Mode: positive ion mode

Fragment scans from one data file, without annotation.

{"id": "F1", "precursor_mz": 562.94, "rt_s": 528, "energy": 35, "peak_list": [[553.74, 999], [544.83, 133], [554.48, 84], [489.56, 32], [434.89, 30], [545.70, 29], [498.33, 27], [480.62, 22], [435.93, 16], [449.02, 13], [413.02, 12], [555.10, 10]]}

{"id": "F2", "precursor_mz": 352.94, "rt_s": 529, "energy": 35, "peak_list": [[314.99, 999], [289.08, 819], [296.87, 802], [224.84, 532], [226.83, 399], [215.91, 300], [335.05, 299], [281.97, 298], [309.02, 295], [201.96, 283], [244.80, 276], [276.63, 256], [228.97, 240], [352.85, 231]]}

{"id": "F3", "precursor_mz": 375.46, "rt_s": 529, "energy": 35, "peak_list": [[307.04, 999], [311.11, 925], [269.86, 236], [223.91, 231], [330.04, 224], [346.91, 160], [249.08, 151], [241.88, 117], [329.10, 115], [301.04, 111], [357.21, 106], [239.91, 97], [283.03, 96], [307.95, 73]]}

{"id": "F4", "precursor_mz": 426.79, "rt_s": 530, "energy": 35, "peak_list": [[240.73, 999], [214.83, 374], [345.00, 311], [298.98, 284], [298.04, 224], [258.70, 183], [232.55, 121], [296.84, 113], [358.98, 92], [409.09, 91], [306.98, 83], [241.93, 76], [308.19, 71], [405.94, 70]]}

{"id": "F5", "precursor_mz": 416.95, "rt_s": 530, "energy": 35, "peak_list": [[174.99, 999], [399.25, 370], [254.13, 320], [216.18, 290], [353.81, 286], [202.00, 263], [398.42, 261], [231.99, 170], [363.29, 160], [416.81, 132], [249.80, 121], [345.97, 100], [371.07, 82], [331.06, 78]]}

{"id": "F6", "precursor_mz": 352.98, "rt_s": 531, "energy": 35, "peak_list": [[224.87, 999], [289.08, 883], [296.75, 864], [309.04, 698], [334.68, 562], [226.84, 541], [282.08, 454], [242.81, 395], [347.51, 390], [315.09, 330], [244.81, 323], [225.90, 295], [352.70, 291], [218.96, 248]]}

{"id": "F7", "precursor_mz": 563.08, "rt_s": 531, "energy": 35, "peak_list": [[553.80, 999], [545.00, 104], [554.71, 82], [544.37, 43], [435.08, 32], [545.74, 32], [498.31, 26], [489.79, 21], [435.82, 21], [499.17, 20], [480.55, 15], [449.03, 15], [490.74, 13], [453.71, 12]]}

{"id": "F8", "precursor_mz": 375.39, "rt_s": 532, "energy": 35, "peak_list": [[307.07, 999], [310.97, 947], [223.94, 222], [329.94, 211], [248.95, 177], [328.72, 162], [347.00, 159], [270.02, 150], [241.92, 130], [283.09, 113], [308.10, 105], [330.93, 102], [239.94, 93], [356.98, 86]]}

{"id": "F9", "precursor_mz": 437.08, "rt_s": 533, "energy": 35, "peak_list": [[344.89, 999], [309.09, 183], [428.45, 61], [408.56, 40], [436.77, 32], [362.42, 28], [309.98, 22], [328.05, 20], [427.84, 17], [419.08, 16], [378.81, 16], [349.01, 15], [390.78, 14], [346.78, 14]]}

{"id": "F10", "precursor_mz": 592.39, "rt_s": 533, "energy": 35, "peak_list": [[574.39, 999], [408.40, 542], [583.15, 246], [428.29, 239], [321.23, 227], [355.26, 177], [410.31, 145], [234.21, 130], [446.27, 119], [390.30, 110], [521.47, 92], [341.11, 75], [372.35, 68], [373.23, 67]]}

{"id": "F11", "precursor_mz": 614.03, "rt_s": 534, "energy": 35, "peak_list": [[486.45, 999], [551.71, 422], [604.90, 379], [543.77, 254], [358.14, 247], [485.61, 238], [357.15, 211], [356.19, 203], [605.68, 200], [596.44, 171], [595.79, 170], [545.73, 157], [428.84, 144], [597.38, 101]]}

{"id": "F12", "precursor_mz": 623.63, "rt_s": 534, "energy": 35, "peak_list": [[606.47, 999], [605.66, 853], [344.23, 358], [495.10, 307], [434.93, 240], [431.22, 178], [332.14, 177], [263.12, 145], [307.01, 130], [403.17, 103], [326.19, 100], [607.52, 92], [235.18, 88], [614.17, 88]]}

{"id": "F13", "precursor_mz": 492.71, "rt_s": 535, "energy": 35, "peak_list": [[364.06, 999], [307.13, 400], [474.21, 318], [418.99, 300], [475.24, 278], [365.02, 274], [344.99, 242], [492.90, 201], [447.56, 185], [483.52, 172], [477.47, 132], [401.34, 130], [452.00, 127], [360.10, 120]]}

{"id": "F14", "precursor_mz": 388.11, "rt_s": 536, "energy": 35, "peak_list": [[257.93, 999], [361.02, 905], [324.88, 779], [344.00, 710], [370.21, 703], [378.79, 619], [369.48, 612], [331.69, 611], [277.95, 574], [342.87, 558], [259.90, 548], [359.99, 524], [260.95, 476], [332.76, 454]]}

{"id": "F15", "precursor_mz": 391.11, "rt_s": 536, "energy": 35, "peak_list": [[326.93, 999], [298.85, 832], [272.90, 718], [381.76, 713], [372.87, 644], [366.72, 550], [316.95, 502], [307.18, 474], [330.92, 394], [349.07, 349], [374.06, 345], [258.04, 329], [318.14, 294], [239.88, 291]]}

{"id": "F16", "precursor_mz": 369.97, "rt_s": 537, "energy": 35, "peak_list": [[363.42, 999], [307.01, 934], [351.86, 862], [242.85, 331], [260.55, 224], [369.75, 217], [360.67, 216], [300.28, 202], [227.12, 168], [294.73, 144], [312.75, 138], [129.01, 131], [325.02, 130], [295.65, 122]]}

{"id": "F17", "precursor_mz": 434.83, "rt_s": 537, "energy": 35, "peak_list": [[307.03, 999], [378.71, 34], [434.81, 27], [416.65, 26], [390.99, 24], [308.98, 20], [425.47, 17], [308.08, 17], [326.76, 17], [360.78, 17], [392.11, 14], [426.11, 11], [345.27, 11]]}

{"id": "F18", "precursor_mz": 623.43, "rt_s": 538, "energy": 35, "peak_list": [[606.43, 999], [605.42, 558], [495.02, 308], [344.33, 285], [434.95, 209], [431.14, 152], [307.02, 138], [332.29, 131], [262.99, 107], [403.18, 85], [350.21, 84], [235.09, 75], [326.35, 68], [613.73, 59]]}

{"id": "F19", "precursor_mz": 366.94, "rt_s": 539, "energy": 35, "peak_list": [[240.79, 999], [306.96, 981], [239.94, 503], [366.86, 414], [310.99, 349], [322.12, 256], [257.90, 227], [258.75, 220], [309.00, 219], [348.65, 212], [357.03, 171], [328.95, 157], [282.28, 155], [310.15, 153]]}

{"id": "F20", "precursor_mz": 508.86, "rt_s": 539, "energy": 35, "peak_list": [[499.68, 999], [381.02, 618], [344.92, 608], [490.64, 557], [500.50, 463], [444.67, 441], [214.82, 387], [435.03, 308], [398.55, 283], [296.87, 276], [491.61, 262], [434.05, 167], [323.24, 152], [358.98, 151]]}

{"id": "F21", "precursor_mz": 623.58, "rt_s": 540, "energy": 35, "peak_list": [[606.47, 999], [605.43, 495], [344.30, 269], [495.07, 265], [434.95, 205], [332.28, 124], [431.19, 122], [307.02, 122], [262.94, 90], [403.16, 83], [235.15, 74], [326.28, 73], [350.18, 66], [614.50, 60]]}

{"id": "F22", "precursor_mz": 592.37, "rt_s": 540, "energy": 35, "peak_list": [[574.39, 999], [408.28, 640], [583.15, 230], [321.21, 226], [428.30, 220], [355.29, 202], [410.22, 171], [234.12, 156], [446.37, 135], [390.38, 125], [521.34, 118], [341.18, 79], [373.23, 69], [392.27, 69]]}

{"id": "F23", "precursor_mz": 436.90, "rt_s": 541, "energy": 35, "peak_list": [[345.05, 999], [309.01, 133], [294.20, 60], [419.38, 25], [425.82, 23], [427.02, 21], [408.17, 19], [306.99, 17], [363.08, 17], [428.27, 16], [362.23, 16], [418.47, 14], [346.10, 13], [390.98, 13]]}

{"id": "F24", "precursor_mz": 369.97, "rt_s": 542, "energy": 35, "peak_list": [[307.08, 999], [363.42, 822], [351.77, 641], [242.95, 494], [300.03, 206], [311.75, 194], [361.21, 193], [325.19, 189], [313.07, 172], [260.61, 163], [314.99, 118], [296.05, 116], [329.03, 103], [182.78, 102]]}

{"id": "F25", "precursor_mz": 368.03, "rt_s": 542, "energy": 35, "peak_list": [[240.70, 999], [200.80, 491], [310.95, 478], [218.67, 456], [182.96, 434], [367.87, 381], [358.76, 298], [308.20, 285], [328.76, 258], [350.01, 242], [313.04, 216], [349.19, 194], [311.96, 166], [257.98, 157]]}

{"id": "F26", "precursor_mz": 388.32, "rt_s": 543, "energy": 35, "peak_list": [[329.05, 999], [369.78, 532], [360.88, 509], [257.96, 502], [359.92, 486], [342.90, 462], [260.94, 455], [332.92, 449], [370.80, 415], [314.90, 403], [330.88, 389], [378.96, 378], [259.99, 326], [344.88, 325]]}

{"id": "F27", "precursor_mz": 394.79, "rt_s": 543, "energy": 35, "peak_list": [[376.42, 999], [386.42, 970], [377.17, 919], [331.19, 882], [395.06, 748], [351.13, 693], [380.25, 594], [320.08, 588], [303.86, 556], [350.45, 439], [257.22, 408], [330.19, 400], [302.21, 387], [268.02, 387]]}

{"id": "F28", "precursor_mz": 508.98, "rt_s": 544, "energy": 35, "peak_list": [[499.74, 999], [380.97, 554], [491.16, 500], [345.04, 394], [445.00, 317], [214.87, 255], [490.25, 228], [434.88, 207], [500.42, 199], [296.79, 178], [449.25, 176], [394.76, 151], [448.10, 147], [450.71, 137]]}

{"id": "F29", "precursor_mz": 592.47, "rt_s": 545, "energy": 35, "peak_list": [[574.40, 999], [408.33, 619], [428.21, 234], [321.24, 217], [355.25, 188], [583.55, 174], [446.25, 162], [234.15, 154], [410.26, 152], [390.38, 138], [521.35, 117], [373.16, 89], [341.23, 79], [582.88, 78]]}

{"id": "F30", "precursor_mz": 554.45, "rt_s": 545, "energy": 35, "peak_list": [[544.97, 999], [413.50, 393], [545.71, 176], [536.08, 136], [471.51, 129], [404.42, 100], [227.14, 97], [489.93, 92], [449.03, 84], [355.35, 65], [426.04, 62], [439.92, 58], [490.53, 57], [340.19, 54]]}

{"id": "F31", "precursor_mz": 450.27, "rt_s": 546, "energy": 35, "peak_list": [[323.10, 999], [405.08, 913], [433.21, 525], [440.93, 355], [322.05, 328], [437.62, 305], [435.29, 269], [389.98, 253], [391.03, 250], [359.90, 236], [392.58, 226], [393.31, 217], [432.00, 194], [412.65, 188]]}

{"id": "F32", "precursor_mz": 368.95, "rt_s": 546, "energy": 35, "peak_list": [[368.98, 999], [351.79, 874], [350.77, 731], [313.01, 629], [340.82, 492], [311.91, 486], [310.81, 477], [324.25, 441], [325.17, 385], [360.19, 336], [353.92, 323], [242.99, 321], [260.93, 304], [298.96, 296]]}

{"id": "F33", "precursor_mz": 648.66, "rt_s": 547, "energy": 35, "peak_list": [[630.59, 999], [636.51, 512], [567.74, 364], [555.70, 145], [639.02, 131], [629.99, 125], [631.47, 88], [639.83, 86], [411.19, 82], [324.10, 79], [584.09, 70], [480.14, 61], [521.05, 47], [498.19, 46]]}

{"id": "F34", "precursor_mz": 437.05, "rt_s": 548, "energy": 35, "peak_list": [[344.89, 999], [309.08, 199], [408.45, 46], [418.64, 33], [419.42, 29], [362.72, 25], [378.00, 24], [373.81, 22], [428.03, 20], [309.99, 18], [368.65, 18], [436.94, 15], [348.65, 15], [324.99, 15]]}

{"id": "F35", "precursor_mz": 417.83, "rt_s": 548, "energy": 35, "peak_list": [[400.14, 999], [342.95, 925], [406.36, 719], [175.07, 713], [399.18, 618], [353.85, 465], [417.73, 374], [408.95, 324], [232.97, 315], [290.92, 310], [231.73, 309], [374.01, 296], [289.95, 290], [357.98, 287]]}

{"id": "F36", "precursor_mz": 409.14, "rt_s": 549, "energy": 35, "peak_list": [[351.74, 999], [294.22, 896], [399.45, 859], [318.72, 480], [391.14, 405], [409.19, 352], [363.63, 282], [365.23, 269], [400.47, 252], [345.35, 209], [281.09, 194], [390.17, 188], [336.89, 165], [349.08, 163]]}

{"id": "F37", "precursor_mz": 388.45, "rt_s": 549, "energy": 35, "peak_list": [[329.13, 999], [370.03, 924], [360.98, 536], [260.99, 509], [257.90, 501], [260.09, 481], [315.05, 400], [332.89, 395], [316.60, 352], [342.69, 350], [277.70, 348], [302.85, 339], [343.91, 325], [346.90, 319]]}

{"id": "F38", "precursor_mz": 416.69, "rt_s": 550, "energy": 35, "peak_list": [[175.08, 999], [215.99, 340], [399.34, 329], [254.13, 296], [398.34, 265], [201.97, 216], [230.98, 163], [353.99, 130], [231.78, 112], [416.59, 112], [363.39, 91], [357.57, 82], [288.96, 81], [248.54, 81]]}

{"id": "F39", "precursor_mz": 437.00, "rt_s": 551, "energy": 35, "peak_list": [[344.88, 999], [309.01, 137], [294.18, 39], [418.89, 33], [408.65, 32], [436.76, 21], [380.62, 18], [362.29, 18], [427.49, 17], [310.07, 17], [326.76, 16], [394.16, 16], [362.95, 15], [426.41, 14]]}

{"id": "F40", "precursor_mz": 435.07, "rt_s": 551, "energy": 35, "peak_list": [[306.93, 999], [378.91, 30], [434.86, 27], [326.67, 24], [308.87, 21], [307.99, 20], [318.89, 19], [363.59, 17], [360.85, 16], [345.01, 15], [390.97, 12], [418.16, 12], [425.74, 12], [417.05, 10]]}

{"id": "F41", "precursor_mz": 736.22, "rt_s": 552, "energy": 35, "peak_list": [[661.75, 999], [717.56, 787], [718.59, 638], [608.87, 603], [549.33, 580], [608.14, 519], [726.98, 487], [550.94, 402], [668.25, 355], [672.76, 344], [671.79, 341], [643.90, 332], [600.74, 303], [651.19, 286]]}

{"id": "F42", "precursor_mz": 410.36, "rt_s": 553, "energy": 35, "peak_list": [[351.71, 999], [393.08, 774], [295.25, 673], [400.72, 624], [392.13, 583], [409.99, 552], [366.87, 477], [401.53, 463], [364.92, 377], [282.02, 374], [382.91, 342], [207.84, 326], [366.07, 277], [345.95, 277]]}

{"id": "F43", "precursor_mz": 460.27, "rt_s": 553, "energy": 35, "peak_list": [[450.73, 999], [432.88, 988], [414.82, 764], [346.10, 731], [441.97, 725], [442.98, 706], [392.99, 657], [396.35, 574], [332.91, 514], [431.85, 439], [275.87, 423], [405.78, 384], [404.76, 380], [387.00, 377]]}

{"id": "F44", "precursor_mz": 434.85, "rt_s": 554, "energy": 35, "peak_list": [[306.96, 999], [378.76, 38], [416.40, 18], [426.16, 17], [361.01, 17], [434.59, 16], [417.35, 15], [390.99, 14], [326.56, 13], [309.07, 12], [420.68, 12], [374.91, 12], [307.99, 12]]}

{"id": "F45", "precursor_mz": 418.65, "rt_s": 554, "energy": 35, "peak_list": [[406.44, 999], [232.97, 754], [400.10, 710], [400.91, 592], [412.15, 503], [410.01, 417], [290.37, 413], [354.25, 413], [343.97, 360], [328.94, 315], [291.23, 314], [408.96, 309], [390.94, 292], [307.09, 269]]}

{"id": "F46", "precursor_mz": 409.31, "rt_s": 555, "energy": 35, "peak_list": [[294.21, 999], [351.87, 230], [391.24, 160], [392.25, 152], [399.83, 106], [364.97, 91], [345.88, 85], [344.95, 82], [146.93, 59], [259.06, 56], [318.97, 52], [349.02, 47], [276.12, 46], [350.15, 45]]}

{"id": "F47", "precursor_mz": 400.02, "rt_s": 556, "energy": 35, "peak_list": [[214.87, 999], [232.57, 248], [325.98, 158], [382.22, 143], [271.91, 129], [390.20, 112], [390.96, 106], [381.24, 89], [226.76, 81], [324.72, 73], [296.87, 65], [273.05, 64], [399.81, 56], [289.81, 54]]}

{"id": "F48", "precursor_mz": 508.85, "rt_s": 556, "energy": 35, "peak_list": [[499.67, 999], [345.07, 373], [490.69, 337], [380.90, 310], [500.54, 252], [444.98, 194], [214.90, 161], [491.56, 158], [464.17, 150], [398.09, 128], [434.96, 112], [416.01, 96], [395.40, 90], [359.13, 86]]}

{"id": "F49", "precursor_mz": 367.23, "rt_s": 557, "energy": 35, "peak_list": [[306.97, 999], [240.83, 679], [310.92, 495], [349.01, 443], [240.04, 410], [366.92, 372], [328.93, 327], [328.03, 293], [352.72, 285], [200.86, 255], [357.92, 235], [310.16, 233], [350.16, 226], [356.66, 210]]}

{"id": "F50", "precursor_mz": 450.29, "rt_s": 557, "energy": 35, "peak_list": [[391.02, 999], [405.01, 847], [322.98, 261], [345.09, 254], [408.60, 198], [323.95, 187], [321.95, 117], [432.04, 109], [433.02, 103], [422.89, 103], [406.15, 98], [377.98, 85], [374.87, 84], [440.85, 82]]}

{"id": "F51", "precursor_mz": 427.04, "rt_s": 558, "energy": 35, "peak_list": [[345.03, 999], [214.87, 762], [298.81, 618], [232.71, 257], [296.83, 240], [241.92, 219], [358.88, 218], [299.90, 213], [307.01, 190], [409.08, 167], [316.59, 159], [418.12, 154], [240.91, 123], [309.12, 119]]}

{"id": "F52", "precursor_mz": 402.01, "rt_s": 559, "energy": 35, "peak_list": [[384.06, 999], [401.77, 798], [338.01, 776], [361.40, 667], [175.05, 597], [343.90, 566], [392.81, 500], [393.49, 439], [359.00, 431], [383.32, 426], [342.16, 425], [373.94, 413], [391.99, 404], [274.74, 392]]}

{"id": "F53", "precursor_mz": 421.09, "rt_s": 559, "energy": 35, "peak_list": [[331.06, 999], [307.02, 716], [402.92, 366], [392.87, 283], [376.91, 253], [329.07, 234], [411.60, 234], [209.92, 176], [412.45, 167], [346.88, 166], [348.11, 147], [364.85, 130], [421.08, 130], [392.17, 118]]}

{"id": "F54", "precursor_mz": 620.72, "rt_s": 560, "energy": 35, "peak_list": [[602.41, 999], [611.60, 599], [434.90, 281], [436.31, 269], [603.45, 260], [612.45, 245], [493.01, 228], [556.24, 204], [355.09, 189], [373.24, 158], [600.06, 122], [560.08, 100], [575.55, 96], [492.12, 92]]}

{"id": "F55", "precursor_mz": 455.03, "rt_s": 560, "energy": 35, "peak_list": [[269.90, 999], [287.72, 184], [242.97, 152], [454.87, 79], [345.06, 47], [260.70, 45], [287.07, 39], [443.60, 37], [327.11, 35], [445.73, 35], [327.97, 32], [436.86, 29], [437.78, 28], [345.91, 27]]}

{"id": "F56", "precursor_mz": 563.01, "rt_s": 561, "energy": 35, "peak_list": [[553.72, 999], [554.71, 143], [545.16, 115], [489.46, 56], [544.55, 55], [434.93, 49], [435.80, 48], [545.97, 38], [498.51, 32], [501.60, 21], [490.67, 21], [448.95, 20], [453.74, 18], [480.32, 17]]}

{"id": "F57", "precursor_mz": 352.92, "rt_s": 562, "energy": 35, "peak_list": [[224.76, 999], [314.72, 891], [289.07, 886], [296.97, 833], [309.02, 579], [225.89, 488], [347.23, 443], [335.01, 428], [343.80, 393], [226.82, 328], [242.74, 328], [352.80, 325], [243.76, 309], [334.13, 290]]}

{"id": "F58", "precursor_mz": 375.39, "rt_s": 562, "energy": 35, "peak_list": [[307.03, 999], [310.98, 912], [223.92, 300], [269.83, 218], [346.76, 189], [249.11, 168], [329.97, 165], [241.92, 160], [282.91, 122], [328.81, 118], [240.03, 104], [316.97, 76], [308.06, 69], [356.94, 69]]}

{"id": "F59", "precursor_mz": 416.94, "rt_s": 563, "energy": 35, "peak_list": [[175.04, 999], [399.32, 388], [216.13, 279], [202.02, 248], [254.20, 235], [353.98, 227], [398.45, 208], [231.71, 204], [416.75, 170], [249.64, 132], [396.83, 107], [344.88, 106], [288.96, 102], [342.10, 97]]}

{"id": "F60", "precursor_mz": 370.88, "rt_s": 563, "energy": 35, "peak_list": [[242.86, 999], [311.01, 302], [352.80, 224], [307.07, 214], [260.69, 158], [284.00, 133], [296.94, 115], [362.05, 113], [308.13, 106], [314.86, 106], [370.91, 86], [328.96, 84], [256.71, 80], [302.82, 79]]}
